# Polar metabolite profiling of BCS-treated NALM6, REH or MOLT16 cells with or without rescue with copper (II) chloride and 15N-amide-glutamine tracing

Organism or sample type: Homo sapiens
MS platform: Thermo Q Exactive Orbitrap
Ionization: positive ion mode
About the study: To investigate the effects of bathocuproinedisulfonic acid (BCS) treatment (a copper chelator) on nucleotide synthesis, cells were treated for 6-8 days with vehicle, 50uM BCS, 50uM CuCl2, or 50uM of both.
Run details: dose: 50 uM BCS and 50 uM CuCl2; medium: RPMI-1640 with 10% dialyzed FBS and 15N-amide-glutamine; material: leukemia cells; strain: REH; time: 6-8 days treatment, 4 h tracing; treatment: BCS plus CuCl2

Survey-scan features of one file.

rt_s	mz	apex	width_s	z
624	414.059	2.1e5	12	-
624	177.066	2.0e5	22	-
624	409.107	1.8e5	20	-
624	394.096	1.7e5	17	-
624	182.045	1.6e5	25	-
624	472.129	1.4e5	46	-
624	228.050	1.4e5	32	-
624	193.082	1.3e5	13	-
624	373.086	1.3e5	20	-
624	81.045	1.1e5	99	-
626	216.087	9.3e5	6	-
626	106.050	9.0e5	16	-
626	147.077	8.6e5	7	-
626	185.056	7.6e5	6	-
626	260.076	7.5e5	26	-
626	116.071	7.5e5	6	-
626	427.086	7.0e5	10	-
626	445.097	6.7e5	6	-
626	215.102	6.5e5	9	-
626	217.082	5.7e5	6	-
626	410.072	5.5e5	15	-
626	126.022	5.3e5	9	-
626	213.087	4.8e5	9	-
626	274.103	4.8e5	7	-
626	383.092	4.7e5	6	-
626	242.066	4.7e5	19	-
626	277.102	4.5e5	9	-
626	155.045	4.0e5	16	-
626	141.018	4.0e5	19	-
626	295.112	3.9e5	28	-
626	114.092	3.8e5	597	-
626	289.054	3.6e5	13	-
626	195.077	3.5e5	13	-
626	124.087	3.4e5	26	-
626	132.054	3.3e5	7	-
626	462.054	3.2e5	13	-
626	167.045	3.0e5	16	-
626	412.088	2.8e5	12	-
626	415.097	2.7e5	10	-
626	157.061	2.2e5	9	-
626	153.066	2.2e5	36	-
626	189.087	2.1e5	9	-
626	129.066	2.0e5	22	-
626	256.093	1.9e5	35	-
626	342.101	1.8e5	38	-
626	421.108	1.8e5	76	-
626	394.077	1.7e5	44	-
626	282.081	1.6e5	22	-
626	290.097	1.5e5	25	-
626	290.050	1.3e5	20	-
626	114.055	1.2e5	22	-
627	158.045	6.1e5	18	-
627	290.086	4.6e5	20	-
627	358.097	3.1e5	29	-
627	154.050	2.1e5	20	-
627	364.086	1.9e5	26	-
627	338.090	1.9e5	37	-
627	143.045	1.9e5	36	-
627	395.091	1.9e5	23	-
627	284.097	1.5e5	16	-
627	326.107	1.4e5	35	-
627	186.063	1.3e5	10	-
627	397.107	1.3e5	23	-
627	309.226	1.2e5	505	-
629	206.066	9.1e5	19	-
629	247.055	5.9e5	17	-
629	363.053	5.0e5	22	-
629	307.076	5.0e5	17	-
629	140.034	2.9e5	19	-
629	350.118	2.8e5	19	-
629	169.014	2.7e5	12	-
629	408.112	1.8e5	68	-
629	345.042	1.7e5	26	-
629	449.090	1.5e5	18	-
629	355.097	1.3e5	16	-
629	74.060	1.2e5	507	-
630	273.071	5.4e5	19	-
630	186.040	4.7e5	12	-
630	248.123	4.5e5	44	-
630	415.118	4.2e5	19	-
630	262.102	2.9e5	31	-
630	375.089	1.8e5	35	-
630	426.068	1.7e5	9	-
630	381.113	1.5e5	25	-
630	571.124	1.5e5	9	-
630	210.040	1.5e5	9	-
630	191.019	1.1e5	9	-
631	246.985	5.9e5	15	-
631	444.078	3.0e5	13	-
631	449.034	2.5e5	10	-
631	335.096	2.4e5	38	-
631	607.102	2.4e5	15	-
631	637.109	1.4e5	12	-
631	150.128	1.4e5	123	-
631	261.060	1.2e5	13	-
631	194.085	1.1e5	32	-
633	288.070	6.5e5	16	-
633	367.097	6.2e5	68	-
633	264.071	5.8e5	38	-
633	439.019	2.3e5	9	-
633	187.022	1.8e5	12	-
633	218.077	1.3e5	12	-
633	400.144	1.2e5	15	-
633	435.124	9.7e4	16	-
633	75.100	8.2e4	38	-
634	461.015	2.0e5	15	-
634	171.040	1.7e5	25	-
634	183.041	1.4e5	10	-
634	721.504	1.4e5	125	1
634	263.123	8.8e4	7	-
636	130.159	8.9e4	114	-
636	363.066	7.3e4	12	-
637	229.199	1.1e5	296	-
637	178.159	7.3e4	28	-
639	201.051	4.2e5	13	-
639	359.069	3.0e5	22	-
639	209.004	3.0e5	27	-
639	246.060	2.5e5	38	-
639	301.052	1.2e5	29	-
639	329.047	1.1e5	18	-
640	335.072	4.1e5	12	-
640	333.104	3.4e5	13	-
640	475.095	2.9e5	21	1
640	347.058	2.9e5	19	-
640	626.117	1.8e5	16	-
640	243.026	1.6e5	15	-
640	357.054	9.2e4	10	-
640	164.085	8.6e4	16	-
640	431.078	8.4e4	22	-
640	467.115	8.3e4	19	-
640	369.084	7.7e4	10	-
642	248.087	1.9e5	19	-
642	390.102	1.9e5	24	-
642	283.018	1.9e5	13	-
642	317.047	1.3e5	18	-
642	234.077	1.1e5	24	-
643	245.056	1.5e5	12	-
643	134.027	1.1e5	9	-
643	599.996	9.8e4	27	-
643	206.114	8.1e4	12	-
646	295.076	3.2e5	15	-
646	95.061	2.9e5	40	-
646	430.108	1.2e5	41	-
646	507.103	1.1e5	13	-
646	88.022	1.0e5	505	-
646	147.092	9.8e4	228	-
646	320.079	7.9e4	18	-
646	198.040	7.3e4	12	-
648	306.081	4.6e5	35	-
648	448.107	8.1e4	10	-
648	175.090	7.4e4	16	-
649	230.027	7.7e5	46	-
649	598.000	6.5e5	30	-
649	495.110	8.4e4	12	-
651	385.027	2.6e5	15	-
651	289.066	2.2e5	24	-
651	150.998	1.6e5	13	-
651	246.001	1.1e5	30	-
651	602.956	9.7e4	18	-
651	158.165	9.6e4	30	-
651	222.983	8.5e4	9	-
652	360.054	2.6e5	47	-
652	346.075	1.6e5	28	-
652	392.128	1.1e5	15	-
652	391.035	1.0e5	10	-
652	250.056	8.5e4	12	-
652	325.064	8.2e4	10	-
652	237.108	7.6e4	25	-
654	599.004	1.6e5	28	-
654	279.081	1.4e5	35	-
654	146.166	1.3e5	28	-
654	322.112	1.3e5	13	-
654	299.036	1.1e5	13	-
655	484.129	5.3e5	21	1
655	362.069	4.2e5	13	-
655	342.042	2.0e5	37	-
655	277.054	1.4e5	18	-
655	467.100	1.4e5	15	-
655	464.234	9.6e4	9	-
657	273.036	3.8e5	16	-
657	385.086	1.4e5	21	-
657	161.056	1.3e5	34	-
657	313.029	1.2e5	10	-
657	423.124	1.1e5	34	-
658	318.080	5.2e5	19	-
658	318.092	3.3e5	18	-
658	281.037	1.2e5	15	-
658	216.087	9.2e4	21	-
658	290.268	8.3e4	25	-
660	261.071	8.3e5	19	1
660	389.080	4.1e5	15	-
660	385.037	1.7e5	12	-
660	482.997	1.1e5	7	-
660	288.060	9.8e4	10	-
660	184.181	7.7e4	27	-
661	288.082	1.4e5	13	-
661	363.102	1.3e5	30	-
661	119.090	7.5e4	22	-
663	348.055	8.5e5	15	1
663	448.119	7.6e5	15	1
663	236.076	4.9e5	24	-
663	259.055	2.2e5	16	-
663	376.097	2.0e5	18	-
663	336.103	1.6e5	31	-
663	426.068	1.2e5	19	-
663	436.120	1.2e5	7	-
663	128.107	1.1e5	25	-
663	589.043	1.0e5	16	-
663	411.124	8.5e4	19	-
664	313.066	9.1e5	15	1
664	349.086	6.3e5	19	1
664	331.076	5.6e5	19	-
664	338.071	4.4e5	40	-
664	282.081	3.4e5	18	-
664	229.045	3.2e5	12	-
664	274.055	3.1e5	21	-
664	310.076	3.0e5	75	-
664	424.108	2.1e5	25	-
664	403.097	1.4e5	28	-
664	167.034	1.0e5	37	-
664	123.100	9.4e4	164	-
664	182.045	9.0e4	7	-
664	380.117	7.9e4	7	-
665	405.008	8.1e5	16	-
665	366.102	6.7e5	16	-
665	590.041	2.5e5	18	-
665	574.990	2.4e5	18	-
665	222.061	2.2e5	21	-
665	746.097	2.1e5	13	-
665	286.055	1.7e5	22	-
665	200.041	1.5e5	18	-
665	568.058	1.4e5	12	-
665	364.086	1.3e5	29	-
665	335.080	1.0e5	46	-
665	431.092	1.0e5	64	-
665	328.086	8.3e4	19	-
667	304.065	8.8e5	18	1
667	584.088	5.9e5	15	-
667	180.051	3.8e5	13	-
667	533.965	3.6e5	18	-
667	275.039	2.9e5	16	-
667	759.969	2.5e5	22	1
667	461.103	2.5e5	15	-
667	479.114	2.4e5	18	-
667	165.051	1.6e5	19	-
667	547.001	1.3e5	18	-
667	335.059	1.2e5	19	-
667	627.946	1.2e5	12	-
667	210.051	1.1e5	9	-
667	262.056	1.1e5	37	-
667	548.995	9.9e4	21	-
667	124.025	9.2e4	7	-
667	279.070	8.7e4	16	-
667	198.040	8.6e4	16	-
667	344.096	8.4e4	9	-
668	423.032	5.3e5	16	-
668	589.009	3.9e5	18	-
668	591.004	3.1e5	18	1
668	422.035	2.3e5	16	-
668	409.108	2.0e5	55	-
668	680.475	1.7e5	119	-
668	139.018	1.6e5	50	-
668	97.029	1.5e5	16	-
668	191.019	1.2e5	12	-
668	551.955	1.1e5	21	-
668	97.027	1.1e5	15	-
668	241.067	9.0e4	10	-
668	186.040	8.4e4	26	-
668	97.991	8.3e4	21	-
668	81.999	7.6e4	7	-
668	600.059	7.3e4	15	-
670	314.107	5.7e5	19	-
670	252.071	2.3e5	22	-
670	370.096	1.9e5	52	-
670	376.086	1.4e5	31	-
670	753.965	1.3e5	16	-
670	219.057	1.2e5	31	-
670	476.101	1.2e5	19	-
670	454.997	1.1e5	12	-
670	180.045	9.1e4	7	-
670	423.124	7.7e4	22	-
670	216.050	7.3e4	26	-
671	442.063	7.1e5	28	1
671	246.985	5.8e5	31	-
671	441.066	1.6e5	26	-
671	268.066	1.5e5	16	-
671	261.060	1.5e5	21	-
671	302.049	1.1e5	34	-
671	553.946	8.5e4	21	-
671	216.018	7.9e4	13	-
671	178.123	7.3e4	111	-
673	239.066	8.8e5	9	-
673	185.092	8.2e5	9	-
673	303.081	7.7e5	19	-
673	249.108	7.5e5	6	-
673	258.109	6.4e5	6	-
673	232.081	6.4e5	29	-
673	213.087	4.1e5	10	-
673	217.082	1.6e5	13	-
673	167.045	1.4e5	18	-
673	153.066	1.1e5	28	-
673	287.039	1.1e5	16	-
673	311.107	1.0e5	28	-
673	387.102	9.9e4	15	-
673	276.090	9.8e4	12	-
673	89.071	7.9e4	15	-
674	334.076	5.5e5	52	-
674	352.086	4.6e5	74	-
674	428.035	2.9e5	31	-
674	348.069	2.9e5	21	-
674	422.092	2.1e5	49	-
674	350.062	1.5e5	19	-
674	305.049	1.4e5	25	-
674	176.038	1.4e5	10	-
674	364.066	9.5e4	15	-
674	433.108	9.5e4	43	-
674	188.056	8.0e4	22	-
674	567.969	7.8e4	10	-
676	277.066	3.0e5	29	-
676	303.046	2.1e5	18	-
676	260.196	9.6e4	13	-
676	438.123	8.8e4	31	-
676	311.053	8.3e4	22	-
677	335.071	5.2e5	16	1
677	251.087	4.0e5	24	-
677	382.077	2.7e5	22	-
677	316.065	1.7e5	52	-
677	410.072	1.6e5	21	-
677	407.128	1.2e5	32	-
677	261.036	1.1e5	12	-
677	204.087	9.7e4	10	-
677	446.021	7.5e4	33	-
679	317.060	1.7e5	19	-
680	387.064	3.6e5	64	-
680	359.069	3.1e5	15	-
680	134.045	3.0e5	21	-
680	280.065	2.6e5	29	-
680	363.066	2.5e5	21	-
680	178.048	2.0e5	13	-
680	362.082	1.2e5	32	-
680	354.038	7.6e4	30	-
682	243.026	2.1e5	13	-
682	319.112	1.6e5	19	-
682	200.030	1.4e5	12	-
682	172.061	8.9e4	27	-
683	181.025	2.5e5	13	-
683	206.114	2.4e5	34	-
683	308.060	1.8e5	31	-
683	199.035	1.5e5	12	-
683	394.108	8.6e4	37	-
683	362.118	8.1e4	12	-
685	229.045	8.8e5	40	-
685	391.043	5.0e5	15	1
685	269.037	4.3e5	12	-
685	447.018	3.1e5	41	-
685	211.035	2.2e5	13	-
685	408.006	9.3e4	33	-
685	330.042	9.2e4	19	-
685	504.112	7.8e4	16	-
685	243.072	7.8e4	15	-
686	360.113	3.3e5	15	-
686	395.998	1.3e5	15	-
686	205.082	9.8e4	13	-
686	251.068	9.3e4	53	-
686	469.000	8.8e4	30	-
688	365.069	3.8e5	16	-
688	307.065	2.1e5	12	-
688	202.035	1.7e5	16	-
688	462.992	1.5e5	38	-
688	381.042	9.8e4	18	-
688	268.966	8.1e4	25	-
688	214.180	7.2e4	392	-
689	243.049	8.1e4	13	-
691	249.108	7.3e5	6	-
691	247.092	5.3e5	9	-
691	164.103	5.0e5	7	-
691	274.103	3.1e5	9	-
691	216.087	2.7e5	28	-
691	155.082	2.0e5	33	-
691	461.358	1.8e5	117	-
691	234.041	1.6e5	52	-
691	287.086	1.6e5	27	-
691	444.379	1.5e5	175	-
691	441.079	1.5e5	36	-
691	460.203	1.4e5	228	-
691	163.072	1.3e5	58	-
691	377.165	1.2e5	72	-
691	129.066	1.2e5	12	-
691	457.303	1.1e5	138	-
691	157.061	1.1e5	41	-
691	446.035	1.0e5	27	-
691	363.150	8.8e4	10	-
691	722.508	8.7e4	13	-
691	352.320	8.1e4	18	-
691	113.071	7.7e4	24	-
692	242.642	4.8e5	15	2
692	350.155	3.6e5	13	-
692	343.053	2.9e5	15	-
692	329.045	1.9e5	51	-
692	470.114	1.6e5	49	-
